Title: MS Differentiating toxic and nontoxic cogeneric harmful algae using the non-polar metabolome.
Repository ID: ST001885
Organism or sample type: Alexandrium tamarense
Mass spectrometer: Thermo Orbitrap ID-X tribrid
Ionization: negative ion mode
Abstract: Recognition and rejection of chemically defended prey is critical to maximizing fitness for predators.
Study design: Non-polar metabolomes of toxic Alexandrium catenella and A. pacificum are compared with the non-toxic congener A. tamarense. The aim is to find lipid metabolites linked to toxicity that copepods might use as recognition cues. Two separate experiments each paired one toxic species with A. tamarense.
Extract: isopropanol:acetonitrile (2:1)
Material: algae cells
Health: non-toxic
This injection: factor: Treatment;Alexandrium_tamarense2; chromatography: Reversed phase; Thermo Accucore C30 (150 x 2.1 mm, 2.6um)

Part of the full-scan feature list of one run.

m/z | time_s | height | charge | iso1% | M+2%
339.199 | 116 | 9.6e6 | 1 | 20 | 4
711.399 | 116 | 1.6e6 | 1 | 33 | 7
821.436 | 116 | 1.2e6 | 1 | 50 | 19
669.184 | 117 | 7.1e6 | 1 | 45 | 12
341.212 | 117 | 2.4e6 | 1 | 24 | -
373.111 | 117 | 8.3e5 | 1 | 16 | -
367.228 | 119 | 1.7e6 | 1 | 25 | -
381.243 | 119 | 8.5e5 | 1 | 32 | -
425.327 | 119 | 3.6e6 | 1 | 28 | 4
273.187 | 119 | 1.4e6 | 1 | 21 | -
534.366 | 120 | 8.7e7 | 1 | 31 | 5
1023.732 | 120 | 5.4e6 | 1 | 55 | 19
474.344 | 120 | 2.1e6 | 1 | 33 | -
1164.721 | 120 | 1.2e6 | 1 | 73 | 28
762.944 | 120 | 9.5e5 | 1 | 16 | -
594.385 | 122 | 8.3e5 | 1 | 28 | -
483.370 | 123 | 1.7e6 | - | - | -
469.354 | 123 | 8.6e5 | 1 | 31 | -
497.386 | 123 | 8.0e5 | - | - | -
339.290 | 124 | 1.3e6 | 1 | 22 | -
675.354 | 125 | 8.8e6 | 1 | 44 | 10
473.283 | 125 | 3.7e6 | 1 | 27 | -
375.127 | 125 | 1.1e6 | 1 | 21 | -
413.327 | 125 | 9.3e5 | 1 | 27 | -
639.173 | 126 | 6.2e6 | 1 | 42 | 13
655.205 | 126 | 1.9e6 | 1 | 43 | 12
611.469 | 126 | 1.1e6 | 1 | 49 | -
685.179 | 126 | 2.7e6 | 1 | 44 | 16
351.221 | 126 | 1.5e6 | 1 | 20 | 58
401.164 | 126 | 1.0e6 | 1 | 14 | -
158.975 | 127 | 5.8e6 | 1 | 4 | -
321.210 | 127 | 2.6e6 | 1 | 17 | -
369.301 | 127 | 1.8e6 | 1 | 31 | -
437.247 | 127 | 1.7e7 | 1 | 28 | 30
397.332 | 127 | 5.7e6 | 1 | 23 | 3
427.343 | 127 | 2.6e6 | 1 | 29 | -
711.501 | 127 | 1.9e6 | 1 | 45 | 8
523.402 | 127 | 1.4e6 | 1 | 26 | -
525.381 | 127 | 1.3e6 | 1 | 25 | -
341.269 | 127 | 1.2e6 | 1 | 25 | -
509.386 | 127 | 1.2e6 | 1 | 31 | -
859.452 | 127 | 1.0e6 | 1 | 43 | -
465.359 | 127 | 9.3e5 | 1 | 29 | -
481.354 | 127 | 9.1e5 | 1 | 31 | -
685.215 | 127 | 8.8e5 | 1 | 48 | -
501.287 | 127 | 7.9e5 | 1 | 27 | -
411.348 | 128 | 4.2e6 | 1 | 28 | -
439.343 | 128 | 1.8e6 | 1 | 32 | -
511.401 | 128 | 1.6e6 | 1 | 35 | -
423.291 | 128 | 1.2e6 | 1 | 31 | -
539.396 | 128 | 1.1e6 | 1 | 42 | -
662.346 | 128 | 9.2e5 | 1 | 38 | -
495.370 | 128 | 9.0e5 | 1 | 29 | -
451.343 | 128 | 8.5e5 | - | - | -
447.276 | 128 | 5.1e6 | 1 | 28 | 4
397.275 | 128 | 4.1e6 | 1 | 32 | -
453.359 | 128 | 2.0e6 | 1 | 31 | -
381.301 | 128 | 1.3e6 | 1 | 27 | -
523.305 | 128 | 1.2e6 | 1 | 26 | -
423.348 | 128 | 9.2e5 | 1 | 34 | -
811.533 | 129 | 9.4e6 | 1 | 60 | 17
847.488 | 129 | 4.0e6 | 1 | 42 | 13
409.332 | 129 | 2.6e6 | 1 | 28 | -
810.537 | 129 | 2.4e6 | - | - | -
833.437 | 129 | 2.0e6 | 1 | 53 | -
590.346 | 129 | 1.2e6 | 1 | 32 | -
441.359 | 129 | 1.1e6 | 1 | 32 | -
720.352 | 129 | 8.4e5 | 1 | 38 | -
835.452 | 130 | 7.9e7 | 1 | 47 | 12
861.468 | 130 | 1.8e6 | 1 | 49 | 16
838.451 | 130 | 1.2e6 | 1 | 16 | -
501.196 | 130 | 2.6e6 | 1 | 22 | -
395.247 | 130 | 2.2e6 | 1 | 16 | -
681.296 | 130 | 8.5e5 | 1 | 37 | -
653.189 | 131 | 2.3e7 | 1 | 46 | 13
747.367 | 131 | 1.6e6 | 2 | 78 | -
537.329 | 131 | 1.4e6 | 1 | 31 | -
271.228 | 131 | 8.7e5 | 1 | 15 | -
739.431 | 131 | 8.9e6 | 1 | 36 | 9
1007.523 | 131 | 1.6e6 | 1 | 72 | 20
656.190 | 131 | 1.3e6 | 1 | 17 | -
383.316 | 131 | 1.3e6 | 1 | 23 | -
755.426 | 131 | 1.0e6 | 1 | 37 | -
879.478 | 131 | 1.0e6 | 1 | 56 | -
989.512 | 131 | 9.1e5 | 1 | 62 | -
1261.381 | 131 | 8.8e5 | 1 | 78 | 49
991.528 | 132 | 1.7e6 | 1 | 59 | 21
667.168 | 132 | 1.1e6 | 1 | 52 | 18
909.409 | 132 | 9.3e5 | 1 | 70 | -
849.467 | 133 | 1.2e7 | 1 | 48 | 12
686.427 | 133 | 2.0e6 | 1 | 46 | 8
707.388 | 133 | 8.0e6 | 2 | 72 | -
803.426 | 133 | 2.1e6 | 1 | 42 | 12
881.449 | 133 | 1.5e6 | 1 | 54 | 36
168.836 | 133 | 1.4e6 | - | - | -
170.833 | 134 | 2.4e6 | - | - | -
172.830 | 134 | 1.2e6 | 1 | 9 | 41
862.938 | 134 | 1.0e6 | 1 | 20 | -
737.415 | 135 | 8.1e6 | 1 | 35 | 9
377.142 | 135 | 2.9e6 | 1 | 18 | -
748.431 | 135 | 9.5e5 | 1 | 36 | -
365.236 | 135 | 8.2e5 | 1 | 21 | -
467.375 | 135 | 2.9e6 | 1 | 28 | 5
843.454 | 135 | 1.0e6 | 1 | 56 | -
703.145 | 136 | 1.3e6 | 1 | 41 | 42
914.564 | 136 | 4.4e6 | 1 | 62 | 21
720.490 | 136 | 1.1e6 | 1 | 31 | -
420.289 | 136 | 8.3e5 | 1 | 37 | -
430.318 | 137 | 1.4e6 | 1 | 23 | -
784.522 | 137 | 9.9e5 | 1 | 51 | -
299.259 | 137 | 8.0e5 | 1 | 22 | -
667.409 | 137 | 1.2e6 | 2 | 87 | -
845.470 | 138 | 1.8e6 | 1 | 54 | 14
1035.554 | 138 | 1.7e6 | 1 | 55 | 25
827.459 | 138 | 1.7e6 | 1 | 53 | -
395.317 | 138 | 1.2e6 | 1 | 22 | -
629.322 | 138 | 9.1e5 | - | - | -
343.285 | 138 | 7.9e5 | - | - | -
1019.559 | 138 | 2.0e6 | 1 | 55 | 23
829.475 | 138 | 1.7e6 | 1 | 50 | 19
525.417 | 138 | 1.6e6 | 1 | 29 | -
562.395 | 139 | 7.5e6 | 1 | 34 | 5
327.233 | 139 | 5.1e6 | 1 | 28 | -
427.158 | 139 | 3.3e6 | 1 | 19 | -
861.468 | 139 | 2.5e6 | 1 | 47 | -
655.338 | 139 | 1.8e6 | 1 | 26 | 41
365.248 | 139 | 1.5e6 | 1 | 30 | -
807.451 | 139 | 1.5e6 | 1 | 54 | 19
455.375 | 139 | 1.2e6 | - | - | -
327.127 | 139 | 1.1e6 | - | - | -
643.421 | 139 | 1.1e6 | 1 | 35 | -
1017.544 | 139 | 1.0e6 | 1 | 52 | -
887.484 | 139 | 8.2e5 | 1 | 39 | -
875.520 | 140 | 4.4e6 | 1 | 48 | 13
707.420 | 140 | 8.3e5 | 1 | 41 | -
871.486 | 140 | 8.0e5 | - | - | -
877.499 | 140 | 7.9e5 | 1 | 50 | -
863.483 | 140 | 5.9e7 | 1 | 46 | 13
381.337 | 140 | 2.3e6 | 1 | 25 | -
889.499 | 140 | 1.2e6 | - | - | -
715.404 | 141 | 1.2e6 | 2 | 71 | -
923.589 | 142 | 6.7e6 | 1 | 59 | 14
367.264 | 143 | 1.2e7 | 1 | 26 | 3
439.380 | 143 | 3.9e6 | 1 | 30 | -
497.349 | 143 | 8.3e5 | 1 | 29 | -
729.365 | 143 | 2.5e7 | 1 | 38 | 33
783.457 | 143 | 5.0e6 | 1 | 37 | 9
909.481 | 143 | 4.7e6 | 1 | 48 | 41
451.380 | 143 | 4.6e6 | 1 | 28 | -
453.395 | 143 | 4.4e6 | 1 | 31 | 4
429.195 | 143 | 4.3e6 | 1 | 14 | 4
411.348 | 143 | 4.2e6 | 1 | 27 | -
469.390 | 143 | 3.8e6 | 1 | 27 | -
495.406 | 143 | 2.9e6 | 1 | 28 | -
942.595 | 143 | 2.5e6 | 1 | 57 | 21
369.301 | 143 | 2.2e6 | 1 | 22 | -
481.391 | 143 | 2.1e6 | - | - | -
853.477 | 143 | 1.3e6 | 1 | 51 | -
453.359 | 143 | 1.3e6 | - | - | -
553.449 | 143 | 1.3e6 | 1 | 38 | -
551.433 | 143 | 1.2e6 | - | - | -
581.442 | 143 | 1.2e6 | - | - | -
465.396 | 143 | 1.2e6 | - | - | -
455.302 | 143 | 1.2e6 | 1 | 27 | -
537.417 | 143 | 9.9e5 | - | - | -
595.457 | 143 | 9.7e5 | - | - | -
567.426 | 143 | 9.5e5 | 1 | 39 | -
539.433 | 143 | 9.3e5 | - | - | -
484.410 | 143 | 9.3e5 | - | - | -
493.391 | 143 | 8.5e5 | 1 | 35 | -
643.338 | 143 | 8.4e5 | - | - | -
667.532 | 144 | 4.0e7 | 1 | 42 | 9
693.389 | 144 | 1.1e7 | 1 | 35 | 9
666.536 | 144 | 1.0e7 | - | - | -
831.457 | 144 | 6.7e6 | 1 | 48 | 13
953.509 | 144 | 3.2e6 | 1 | 57 | 16
409.332 | 144 | 3.1e6 | 1 | 31 | -
313.239 | 144 | 2.0e6 | 1 | 18 | -
365.246 | 144 | 1.7e6 | 1 | 27 | 43
724.459 | 144 | 1.5e6 | 1 | 51 | -
444.333 | 144 | 8.7e5 | - | - | -
842.491 | 144 | 8.7e5 | 1 | 42 | -
353.306 | 144 | 8.4e5 | - | - | -
869.575 | 144 | 2.2e6 | 1 | 46 | 18
375.275 | 144 | 1.3e6 | 1 | 22 | -
313.275 | 144 | 1.2e6 | - | - | -
457.317 | 144 | 7.9e5 | - | - | -
891.515 | 145 | 3.8e6 | 1 | 53 | 13
395.353 | 145 | 1.4e6 | 1 | 28 | -
507.406 | 145 | 9.0e5 | 1 | 26 | -
693.548 | 146 | 8.4e6 | 1 | 45 | 9
844.543 | 146 | 7.0e6 | 1 | 45 | 10
425.364 | 146 | 4.7e6 | 1 | 38 | -
383.316 | 146 | 3.2e6 | 1 | 22 | -
483.406 | 146 | 3.2e6 | - | - | -
595.361 | 146 | 2.7e6 | 1 | 34 | -
523.438 | 146 | 1.8e6 | 1 | 28 | -
692.552 | 146 | 1.7e6 | - | - | -
567.462 | 146 | 1.5e6 | - | - | -
441.359 | 146 | 1.4e6 | 1 | 27 | -
